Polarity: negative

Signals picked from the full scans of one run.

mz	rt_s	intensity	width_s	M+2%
102.947	310	1.9e1	2	-
222.058	310	1.4e1	4	-
162.984	310	1.4e1	7	-
793.268	310	7.4e0	4	-
727.028	311	8.1e0	2	-
401.114	311	1.8e1	4	-
164.050	311	1.5e1	3	-
469.027	311	1.2e1	3	-
730.037	312	4.6e1	7	-
206.969	312	1.7e1	4	-
503.161	312	1.7e1	2	-
117.928	312	1.2e1	4	-
805.223	312	1.0e1	4	-
941.375	312	5.1e0	3	-
353.099	312	5.7e1	3	-
434.061	312	1.6e1	3	-
577.156	313	4.8e1	3	-
582.066	313	2.4e1	4	-
101.023	313	7.4e0	5	-
249.135	313	1.6e1	4	-
341.101	314	1.9e1	3	-
483.999	314	1.5e1	5	-
649.249	314	1.1e1	4	-
190.923	314	9.9e0	9	-
342.111	314	8.1e0	5	-
563.147	314	1.5e1	4	-
445.108	315	1.6e1	3	-
357.141	315	1.3e1	4	-
535.308	316	2.5e1	7	-
554.069	316	2.6e1	4	-
561.113	316	2.0e1	2	-
731.054	316	2.0e1	9	-
841.292	316	1.5e1	7	-
145.932	316	8.1e0	9	-
678.127	317	5.2e1	11	-
121.030	317	2.9e1	4	-
753.228	317	2.0e1	6	-
839.309	317	7.1e0	4	-
146.941	317	1.4e1	6	-
112.984	317	8.9e0	9	-
561.009	318	5.3e1	4	-
731.210	318	2.8e1	6	-
183.013	318	1.7e1	5	-
653.095	318	1.3e1	5	-
100.930	318	8.3e0	2	-
745.294	318	4.6e1	5	-
532.090	318	2.7e1	6	-
352.140	318	1.5e1	5	-
357.131	319	3.5e1	3	-
385.151	319	3.1e1	3	-
679.125	320	3.8e1	4	-
133.013	320	2.8e1	12	-
876.232	320	1.3e1	4	-
836.250	320	5.1e0	4	-
797.284	321	5.1e1	4	-
582.063	321	3.7e1	3	-
777.316	321	3.6e1	5	-
558.215	321	1.5e1	4	-
146.939	321	1.4e1	4	-
503.148	322	1.8e1	7	-
558.226	322	1.0e1	4	-
822.328	322	4.6e1	4	-
468.038	322	2.9e1	4	-
179.108	323	2.8e1	5	-
183.019	323	1.8e1	4	-
549.284	323	9.1e0	3	-
941.352	323	7.1e0	5	-
103.924	324	1.5e1	4	-
793.266	324	9.1e0	6	-
206.974	324	1.9e1	9	-
517.129	324	1.2e1	11	-
385.149	325	3.4e1	4	-
101.938	325	1.1e1	7	-
758.236	325	1.6e1	5	-
352.147	325	1.1e1	4	-
901.301	326	1.7e1	6	-
115.920	326	1.6e1	8	-
161.049	326	9.1e0	4	-
693.087	327	4.7e1	4	-
146.940	327	1.8e1	9	-
683.394	327	1.4e1	4	-
308.147	327	1.1e1	3	-
1145.287	327	5.1e0	5	-
535.309	327	3.5e1	3	-
732.096	327	2.7e1	5	-
536.294	327	7.5e0	6	-
801.296	327	5.1e0	3	-
693.097	328	4.7e1	3	-
808.014	328	2.0e1	3	-
679.145	328	2.0e1	3	-
731.038	328	1.9e1	5	-
561.135	328	1.1e1	6	-
103.920	328	1.1e1	7	-
707.123	329	1.0e1	3	-
678.140	330	3.2e1	7	-
660.236	330	9.1e0	5	-
760.224	330	1.7e1	4	-
190.929	330	1.1e1	7	-
162.985	331	1.8e1	8	-
115.924	331	1.8e1	4	-
853.306	331	8.1e0	6	-
761.239	331	1.8e1	5	-
730.026	331	1.7e1	3	-
543.163	331	1.5e1	3	-
100.933	331	1.3e1	5	-
145.931	331	1.1e1	2	-
826.326	332	1.5e1	4	-
535.305	333	2.8e1	3	-
719.225	333	5.1e0	5	-
419.132	333	3.0e1	5	-
825.308	333	2.5e1	5	-
543.175	333	1.8e1	4	-
478.064	333	9.1e0	4	-
677.121	334	5.8e1	8	-
623.366	334	9.1e0	5	-
401.129	335	6.9e0	5	-
827.255	335	8.1e0	6	-
462.073	335	4.7e0	3	-
117.933	336	1.2e1	5	-
133.017	336	1.5e1	5	-
172.877	337	6.1e0	6	-
145.930	337	1.4e1	6	-
577.144	338	1.0e1	6	-
617.269	338	7.1e0	5	-
841.294	338	9.1e0	2	-
523.343	339	2.8e1	6	-
531.270	339	8.0e0	3	-
695.130	339	5.1e0	5	-
861.279	339	4.1e0	4	-
162.979	340	1.8e1	6	-
183.020	340	1.7e1	4	-
206.976	340	2.2e1	10	-
556.108	340	6.1e0	5	-
178.980	341	1.4e1	7	-
114.935	341	6.1e0	5	-
190.928	341	1.2e1	5	-
112.987	342	1.4e1	5	-
100.935	342	1.2e1	10	-
533.296	342	8.1e0	3	-
649.233	342	1.0e1	4	-
235.924	342	5.1e0	4	-
677.117	343	4.5e1	4	-
103.923	343	2.0e1	6	-
730.040	343	1.7e1	3	-
835.303	343	8.1e0	4	-
587.158	344	6.2e1	4	-
775.309	344	4.2e1	5	-
508.095	344	3.1e1	3	-
173.874	344	1.0e1	7	-
663.258	345	4.7e1	3	-
601.248	345	2.7e1	4	-
115.921	345	2.0e1	10	-
519.312	345	1.8e1	4	-
523.334	345	1.8e1	4	-
133.014	345	1.4e1	8	-
696.086	345	1.4e1	3	-
780.307	345	1.3e1	5	-
599.262	345	7.3e0	6	-
708.096	346	3.9e1	5	-
609.125	346	8.1e0	4	-
841.002	346	6.1e0	3	-
690.085	346	4.5e1	4	-
595.164	346	3.0e1	4	-
639.144	346	2.6e1	3	-
577.148	346	2.1e1	4	-
1238.272	346	1.9e1	4	-
731.055	346	1.8e1	3	-
786.069	346	1.4e1	5	-
613.159	347	4.3e1	5	-
594.190	347	3.8e1	5	-
808.018	347	2.4e1	5	-
789.287	347	1.8e1	2	-
208.033	347	1.7e1	3	-
779.298	347	3.5e1	5	-
115.925	347	1.9e1	5	-
677.122	348	3.8e1	3	-
607.149	348	2.1e1	6	-
115.920	348	1.8e1	11	-
146.938	348	1.6e1	7	-
385.115	348	1.2e1	4	-
795.281	348	1.0e1	5	-
503.163	348	8.1e0	6	-
790.256	348	9.1e0	4	-
761.270	349	1.0e1	4	-
178.980	350	1.1e1	3	-
746.287	351	1.3e1	4	-
102.949	351	2.9e1	43	-
523.356	352	2.0e1	6	-
554.107	352	2.0e1	4	-
117.929	352	1.5e1	5	-
464.103	352	4.8e1	4	-
757.209	352	1.1e1	5	-
206.971	353	2.7e1	6	-
757.240	353	1.8e1	13	-
546.096	353	1.6e1	4	-
173.878	353	1.3e1	3	-
183.016	353	1.6e1	10	-
1113.335	353	4.1e0	4	-
466.100	354	8.5e0	3	-
621.338	354	1.6e1	8	-
524.050	354	1.2e1	4	-
737.075	354	7.1e0	3	-
103.923	355	1.6e1	9	-
565.342	355	1.0e1	4	-
533.282	355	9.1e0	4	-
505.268	355	8.1e0	4	-
931.396	355	5.7e0	8	-
939.235	355	5.1e0	5	-
178.976	355	1.3e1	3	-
473.206	355	5.1e0	2	-
787.247	356	2.9e1	4	-
100.934	356	1.6e1	4	-
619.327	356	1.2e1	3	-
533.310	356	7.8e0	4	-
112.985	356	8.1e0	7	-
430.117	357	4.1e1	6	-
517.125	357	1.5e1	3	-
144.922	357	6.1e0	5	-
809.260	357	5.1e0	4	-
521.329	357	4.4e1	12	-
835.331	357	3.0e1	3	-
519.316	358	5.3e1	8	-
125.930	358	5.1e0	5	-
145.931	358	1.6e1	6	-
633.252	359	4.5e1	7	-
146.938	359	2.0e1	3	-
781.294	359	7.1e0	8	-
223.061	359	1.7e1	7	-
218.862	360	7.1e0	5	-
100.932	360	1.5e1	3	-
522.337	360	1.4e1	5	-
624.996	361	7.1e0	4	-
496.100	361	2.5e1	4	-
342.108	361	1.4e1	5	-
226.872	361	7.1e0	4	-
591.014	362	5.3e1	6	-
480.094	362	4.5e1	5	-
577.008	362	2.0e1	5	-
592.025	362	2.0e1	5	-
178.974	362	1.1e1	7	-
487.119	362	5.1e1	5	-
341.100	362	4.9e1	7	-
371.111	362	4.8e1	6	-
529.013	362	1.8e1	3	-
969.256	362	7.1e0	4	-
805.319	363	2.1e1	4	-
183.014	363	1.5e1	11	-
586.039	363	2.6e1	5	-
659.003	363	5.1e0	5	-
592.173	365	4.9e1	5	-
430.119	365	4.1e1	5	-
690.077	365	1.5e1	5	-
144.920	366	8.6e0	6	-
717.286	366	5.1e0	5	-
146.936	366	1.6e1	8	-
809.382	366	1.5e1	4	-
603.314	366	1.2e1	4	-
567.328	367	5.1e0	4	-
262.854	367	9.1e0	7	-
684.316	367	7.1e0	3	-
854.370	367	6.1e0	10	-
519.316	368	4.6e1	5	-
103.919	368	1.2e1	5	-
572.240	369	9.1e0	3	-
100.938	369	1.4e1	5	-
118.992	369	8.8e0	7	-
945.286	369	4.1e0	4	-
145.932	370	1.6e1	14	-
190.928	370	1.0e1	4	-
117.924	370	1.0e1	5	-
571.237	370	8.5e0	5	-
559.320	370	6.1e0	2	-
533.294	370	1.0e1	3	-
307.856	370	4.1e0	4	-
811.352	371	7.1e0	3	-
162.982	371	1.6e1	4	-
730.026	371	6.1e0	3	-
736.098	372	2.6e1	4	-
822.306	372	2.0e1	3	-
112.986	372	1.2e1	6	-
217.862	372	5.7e0	4	-
103.923	372	1.8e1	5	-
114.932	372	7.9e0	4	-
821.321	373	3.2e1	3	-
102.950	374	3.1e1	12	-
691.090	374	2.0e1	9	-
765.378	374	1.2e1	4	-
677.128	374	2.6e1	3	-
118.921	374	6.9e0	5	-
717.109	375	7.0e0	3	-
749.339	375	6.2e0	5	-
134.894	375	5.1e0	6	-
162.982	375	1.7e1	16	-
100.932	375	1.6e1	5	-
809.372	375	9.1e0	5	-
607.354	376	1.3e1	4	-
819.299	376	4.1e0	3	-
677.119	376	2.1e1	7	-
736.103	377	1.3e1	3	-
183.015	378	1.3e1	8	-
673.162	378	7.1e0	5	-
187.971	378	6.1e0	5	-
717.096	379	8.1e0	4	-
959.293	379	5.1e0	4	-
103.918	379	1.2e1	5	-
118.991	379	1.0e1	7	-
595.106	380	1.5e1	4	-
575.303	380	1.0e1	4	-
164.899	380	6.1e0	4	-
733.115	381	4.6e0	4	-
983.411	381	4.1e0	3	-
115.920	381	2.7e1	23	-
173.869	381	1.2e1	5	-
561.324	382	2.5e1	10	-
171.932	382	5.5e0	6	-
223.098	382	2.6e1	4	-
690.070	382	1.7e1	3	-
611.177	382	1.5e1	3	-
203.051	382	1.4e1	2	-
851.354	382	8.5e0	2	-
201.112	382	6.1e0	5	-
137.011	383	4.7e1	5	-
179.108	383	4.2e1	5	-
438.025	383	3.7e1	5	-
439.026	383	1.9e1	4	-
596.103	383	1.4e1	4	-
881.291	383	4.1e0	5	-
100.935	383	2.0e1	12	-
712.040	383	1.1e1	6	-
115.001	383	8.4e0	4	-
554.939	383	6.1e0	4	-
419.023	383	3.0e0	2	-
641.115	384	4.6e1	5	-
173.878	384	1.1e1	3	-
629.273	384	1.1e1	3	-
144.922	384	1.1e1	5	-
135.114	384	8.1e0	6	-
101.027	384	4.1e0	4	-
133.016	384	8.1e0	3	-
545.331	385	1.2e1	7	-
677.130	385	2.3e1	7	-
217.865	385	1.2e1	3	-
533.273	385	8.1e0	6	-
643.134	385	6.6e0	6	-
114.946	386	5.8e0	5	-
118.997	386	8.1e0	4	-
143.993	386	4.1e0	6	-
691.277	387	1.6e1	5	-
547.352	387	5.1e0	6	-
129.936	387	4.1e0	4	-
210.952	387	3.0e0	3	-
146.941	388	2.0e1	8	-
190.929	388	1.2e1	8	-
606.370	388	1.1e1	5	-
133.013	388	1.0e1	7	-
469.751	388	5.1e0	4	-
125.929	388	9.9e0	7	-
145.928	389	1.8e1	12	-
585.318	389	4.1e0	5	-
118.994	390	9.1e0	6	-
717.328	390	3.0e0	3	-
101.937	390	1.3e1	3	-
136.890	391	4.1e0	4	-
183.018	392	1.3e1	10	-
114.939	392	8.4e0	3	-
739.251	392	7.1e0	5	-
529.266	392	6.1e0	3	-
117.930	393	2.7e1	7	-
479.138	393	4.1e0	5	-
102.949	393	3.1e1	24	-
144.927	393	1.2e1	6	-
575.297	394	2.1e1	7	-
206.973	394	3.1e1	16	-
178.979	394	1.7e1	5	-
262.850	394	8.1e0	3	-
103.923	395	1.3e1	6	-
604.343	395	1.1e1	7	-
545.336	395	8.1e0	3	-
745.237	395	8.1e0	3	-
503.304	395	5.1e0	4	-
190.929	395	1.7e1	4	-
225.892	395	5.1e0	5	-
134.984	396	1.9e1	4	-
187.857	396	3.8e0	4	-
492.098	396	6.1e0	6	-
709.381	397	1.3e1	3	-
561.314	397	1.3e1	4	-
390.180	397	8.1e0	4	-
165.901	397	5.1e0	4	-
545.321	398	8.1e0	3	-
753.372	398	8.1e0	6	-
206.976	398	2.6e1	8	-
146.944	398	2.0e1	5	-
118.996	398	7.9e0	5	-
804.279	398	4.1e0	4	-
104.929	399	5.1e0	4	-
103.920	399	1.6e1	9	-
174.877	399	1.3e1	3	-
469.792	399	6.1e0	8	-
100.934	400	3.0e1	15	-
